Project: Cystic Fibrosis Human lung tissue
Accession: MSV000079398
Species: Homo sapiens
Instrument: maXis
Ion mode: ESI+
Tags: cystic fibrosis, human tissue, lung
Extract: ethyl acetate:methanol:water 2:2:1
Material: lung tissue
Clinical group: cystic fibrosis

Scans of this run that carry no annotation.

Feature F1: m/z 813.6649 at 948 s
<MZ>125.0002 146.9808 184.0731 185.0759 186.0770 809.5831 810.5917 811.5925 811.6569 813.6678</MZ>
<height>0.059 0.035 1.000 0.140 0.031 0.227 0.190 0.117 0.064 0.060</height>

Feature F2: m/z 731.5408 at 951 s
<MZ>124.9997 184.0737 185.0739 731.5345</MZ>
<height>0.042 1.000 0.058 0.091</height>

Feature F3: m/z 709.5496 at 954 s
<MZ>125.0017 184.0757 185.0783 186.0798 706.5401 707.5468</MZ>
<height>0.053 1.000 0.112 0.051 0.344 0.260</height>

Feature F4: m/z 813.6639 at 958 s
<MZ>184.0726 185.0755 186.0745 809.5809 810.5837 811.5911 811.6535</MZ>
<height>1.000 0.121 0.045 0.260 0.172 0.089 0.046</height>

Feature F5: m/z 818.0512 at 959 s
<MZ>146.9794 184.0724 185.0742 631.5742 647.4931 754.5049 760.6006 771.4971 804.5423 805.5452 808.5793 809.5826 813.6538 814.6148 814.6843 815.6332 815.6870</MZ>
<height>0.085 1.000 0.061 0.035 0.128 0.031 0.039 0.044 0.133 0.053 0.083 0.057 0.031 0.056 0.044 0.068 0.096</height>

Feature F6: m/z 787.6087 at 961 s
<MZ>184.0760 185.0787 783.5773 784.5801 787.6081</MZ>
<height>1.000 0.073 0.072 0.059 0.114</height>

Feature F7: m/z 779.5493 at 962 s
<MZ>184.0763</MZ>
<height>1.000</height>

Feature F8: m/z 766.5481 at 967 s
<MZ>124.9993 146.9825 184.0734 185.0758 621.4882 625.5085 627.5290 706.5352 707.5452 728.5186 729.5173 732.5512 754.5356 762.5976 763.5966 764.5204 764.5814</MZ>
<height>0.057 0.131 1.000 0.036 0.037 0.033 0.041 0.062 0.033 0.145 0.051 0.086 0.098 0.083 0.114 0.032 0.036</height>

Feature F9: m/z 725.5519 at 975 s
<MZ>119.0868 146.9820 184.0737 211.2037 266.2871 361.2725 362.2732 364.2603 441.2244 484.2790 523.4705 542.4913 543.4897 545.4537 546.4565 583.5074 584.5233 585.5208 586.5203 587.5428 666.5007 669.4432 704.5929 723.5012 725.5524</MZ>
<height>0.064 0.540 1.000 0.079 0.104 0.261 0.170 0.123 0.053 0.062 0.155 0.104 0.120 0.169 0.053 0.111 0.060 0.351 0.076 0.074 0.066 0.150 0.056 0.060 0.352</height>

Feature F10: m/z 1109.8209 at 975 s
<MZ>146.9819 184.0744 185.0749 549.4949 571.4760 669.4363 695.4677 706.5402 707.5423 728.5284 729.5314 731.5281 732.5614 733.5580 734.5592 754.5375 755.5411 756.5416 757.5692 758.5574 780.5179 780.5646</MZ>
<height>0.077 0.750 0.068 0.055 0.105 0.056 0.159 0.090 0.056 0.277 0.139 0.061 0.688 0.199 0.107 1.000 0.385 0.117 0.061 0.068 0.052 0.124</height>

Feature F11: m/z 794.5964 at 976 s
<MZ>146.9818 184.0737 185.0778 186.0760 339.2915 341.3049 545.4497 571.4617 599.4912 605.5477 606.5526 607.5544 651.5280 652.5303 728.5093 729.5261 733.5542 754.5361 755.5400 780.5359 781.5476 782.5699 783.5826 790.6161 791.5546 791.6254 792.5764 794.6036</MZ>
<height>0.112 1.000 0.129 0.046 0.046 0.061 0.053 0.033 0.030 0.291 0.197 0.060 0.057 0.035 0.038 0.034 0.034 0.084 0.054 0.032 0.031 0.032 0.033 0.043 0.036 0.032 0.157 0.159</height>

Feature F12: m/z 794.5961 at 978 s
<MZ>124.9984 146.9816 184.0739 185.0767 339.2892 542.4943 605.5497 606.5516 607.5540 651.5353 652.5328 728.5203 754.5364 780.5500 790.6152 791.6044 792.5820 794.5863</MZ>
<height>0.042 0.136 1.000 0.059 0.041 0.035 0.330 0.165 0.048 0.094 0.073 0.064 0.075 0.042 0.042 0.066 0.138 0.111</height>

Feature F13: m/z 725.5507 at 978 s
<MZ>131.0861 146.9828 184.0724 211.2063 269.2260 330.2747 361.2723 362.2696 364.2613 365.2578 524.4696 542.4962 543.4900 545.4574 583.5081 585.5212 586.5255 587.5157 666.4890 669.4373 670.4622 725.5552</MZ>
<height>0.065 0.497 1.000 0.069 0.070 0.073 0.230 0.091 0.272 0.062 0.061 0.138 0.084 0.102 0.187 0.357 0.152 0.068 0.064 0.068 0.076 0.369</height>

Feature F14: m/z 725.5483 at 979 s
<MZ>146.9810 184.0745 266.2793 279.2638 330.2762 361.2714 362.2733 364.2627 523.4673 542.4918 543.4986 583.5129 585.5219 586.5223 587.5317 666.4861 668.4926 669.4467 722.5116 725.5477</MZ>
<height>0.745 1.000 0.243 0.202 0.113 0.712 0.234 0.281 0.317 0.187 0.130 0.228 0.994 0.514 0.143 0.175 0.137 0.205 0.116 0.866</height>

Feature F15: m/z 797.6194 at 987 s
<MZ>121.0993 124.9982 146.9816 162.9586 167.9821 184.0736 185.0770 186.0772 195.0032 265.2520 575.5073 597.4672 605.5480 606.5516 607.5573 625.5162 653.5408 728.5189 729.5309 754.5207 758.5653 759.5687 780.5507 781.5532 788.5991 794.5045 794.5999 795.6058 797.6237</MZ>
<height>0.041 0.034 0.169 0.034 0.041 1.000 0.115 0.036 0.220 0.035 0.031 0.063 0.403 0.343 0.072 0.039 0.055 0.085 0.057 0.050 0.091 0.039 0.114 0.068 0.031 0.042 0.096 0.085 0.167</height>

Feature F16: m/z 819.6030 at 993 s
<MZ>124.9991 146.9801 184.0728 185.0747 198.9740 571.4713 630.5484 631.5446 695.4534 754.5261 755.5347 758.5622 759.5609 780.5446 781.5541 788.5648 815.6900 816.6480 817.5945 819.6043</MZ>
<height>0.048 0.208 1.000 0.113 0.065 0.070 0.043 0.060 0.046 0.127 0.070 0.051 0.065 0.059 0.074 0.045 0.077 0.052 0.055 0.144</height>

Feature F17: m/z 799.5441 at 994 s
<MZ>95.0835 146.9817 167.9804 184.0730 185.0762 195.0050 339.2956 523.4670 576.5074 597.4790 605.5475 606.5473 607.5624 627.5070 728.5120 755.5413 758.5738 759.5594 780.5494 781.5458 796.5173 796.6046 797.5187 797.6102 799.5468</MZ>
<height>0.040 0.094 0.038 1.000 0.123 0.156 0.031 0.035 0.038 0.032 0.046 0.061 0.078 0.035 0.043 0.034 0.032 0.035 0.054 0.030 0.066 0.160 0.038 0.090 0.164</height>

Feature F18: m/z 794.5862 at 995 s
<MZ>125.0012 135.1164 146.9821 147.1169 184.0733 185.0763 265.2575 267.2740 268.2693 339.2917 341.3083 575.4994 576.4983 597.4681 597.5023 605.5480 606.5527 607.5593 608.5563 653.5555 754.5358 758.5610 780.5523 781.5466 782.5548 790.6222 791.5530 792.5801</MZ>
<height>0.058 0.042 0.081 0.030 1.000 0.110 0.071 0.035 0.039 0.032 0.039 0.039 0.030 0.039 0.053 0.412 0.279 0.072 0.043 0.067 0.040 0.049 0.128 0.078 0.064 0.055 0.057 0.166</height>

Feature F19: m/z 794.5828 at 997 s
<MZ>109.1012 125.0009 146.9808 184.0728 185.0759 186.0772 265.2544 339.2836 575.5098 597.4830 605.5439 606.5502 607.5486 651.5391 653.5459 654.5574 721.4763 732.5557 780.5502 781.5527 790.5546 791.6321 792.5800 794.5938</MZ>
<height>0.047 0.060 0.232 1.000 0.094 0.039 0.037 0.035 0.041 0.050 0.359 0.240 0.094 0.035 0.057 0.050 0.037 0.042 0.159 0.096 0.060 0.032 0.113 0.111</height>

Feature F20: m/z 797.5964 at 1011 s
<MZ>124.9997 146.9830 184.0735 185.0774 195.0027 605.5505 606.5506 607.5587 728.5123 749.5126 758.5720 759.5750 780.5526 781.5562 784.5929 785.5727 793.5930 794.5983 795.6068</MZ>
<height>0.039 0.187 1.000 0.082 0.056 0.133 0.082 0.036 0.036 0.032 0.038 0.030 0.107 0.054 0.064 0.046 0.035 0.066 0.064</height>

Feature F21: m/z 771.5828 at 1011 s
<MZ>125.0013 146.9819 184.0740 185.0763 575.5043 627.5388 754.5368 758.5710 759.5765 767.5752 768.5791 769.5662</MZ>
<height>0.052 0.111 1.000 0.083 0.033 0.046 0.040 0.110 0.095 0.237 0.182 0.081</height>

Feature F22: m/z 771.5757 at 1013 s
<MZ>125.0011 146.9805 184.0730 185.0757 186.0781 597.4755 627.5292 754.5353 758.5635 759.5571 767.5691 768.5725 769.5701</MZ>
<height>0.055 0.141 1.000 0.139 0.041 0.033 0.043 0.061 0.101 0.057 0.216 0.106 0.053</height>

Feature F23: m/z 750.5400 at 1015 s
<MZ>124.9981 146.9814 184.0722 185.0751 549.4849 571.4653 605.5461 606.5475 607.5436 611.5295 612.5417 695.4643 746.5746 747.5699 748.5791</MZ>
<height>0.038 0.090 1.000 0.071 0.086 0.075 0.065 0.094 0.052 0.049 0.033 0.039 0.042 0.069 0.406</height>

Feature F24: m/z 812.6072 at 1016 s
<MZ>146.9805 184.0723 185.0743 207.9983 627.5224 628.5279 808.5748 809.5797 810.5874 812.6066</MZ>
<height>0.052 1.000 0.065 0.049 0.087 0.033 0.075 0.095 0.062 0.189</height>

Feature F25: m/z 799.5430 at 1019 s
<MZ>120.9615 125.0000 146.9811 184.0729 185.0777 194.9991 444.2672 575.5071 605.5480 606.5488 625.5197 728.5226 754.5339 758.5671 780.5339 781.5457 784.5671 786.5839 787.5847 788.5508 790.5113 795.5809 796.5787 797.5772 799.5421</MZ>
<height>0.035 0.077 0.123 1.000 0.056 0.102 0.040 0.037 0.034 0.039 0.036 0.033 0.056 0.069 0.058 0.074 0.042 0.034 0.031 0.067 0.033 0.060 0.123 0.177 0.107</height>

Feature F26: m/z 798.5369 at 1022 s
<MZ>120.9650 125.0007 146.9812 164.0059 184.0728 185.0752 195.0011 307.3006 575.4921 605.5460 606.5528 729.4997 758.5569 780.5449 781.5499 782.5406 784.5835 785.5723 788.5471 789.5514 790.5484 794.5818 795.5932 796.5070 796.5828 798.5342</MZ>
<height>0.044 0.053 0.138 0.044 1.000 0.131 0.067 0.051 0.034 0.046 0.072 0.030 0.060 0.163 0.052 0.060 0.078 0.088 0.042 0.032 0.054 0.071 0.048 0.037 0.272 0.156</height>

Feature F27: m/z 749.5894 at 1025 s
<MZ>105.0683 125.0003 146.9820 184.0743 185.0784 200.9532 571.4703 605.5493 606.5549 607.5508 611.5342 745.5955 746.5899 747.6093 749.5903</MZ>
<height>0.041 0.049 0.044 1.000 0.080 0.053 0.040 0.193 0.126 0.047 0.040 0.055 0.065 0.047 0.230</height>

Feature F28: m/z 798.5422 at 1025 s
<MZ>120.9669 125.0041 146.9822 184.0741 185.0790 195.0045 307.2999 575.5115 597.4833 605.5461 606.5586 623.4882 624.4946 627.5374 653.5286 654.5405 728.5184 729.5125 755.4828 755.5453 780.5599 781.5688 784.5936 788.5552 789.5746 790.5455 791.5445 794.5912 795.6081 796.5068 796.5914 798.5481</MZ>
<height>0.049 0.078 0.246 1.000 0.101 0.058 0.039 0.055 0.044 0.037 0.062 0.041 0.031 0.031 0.040 0.034 0.035 0.040 0.031 0.033 0.109 0.044 0.075 0.105 0.031 0.049 0.034 0.065 0.070 0.064 0.276 0.125</height>
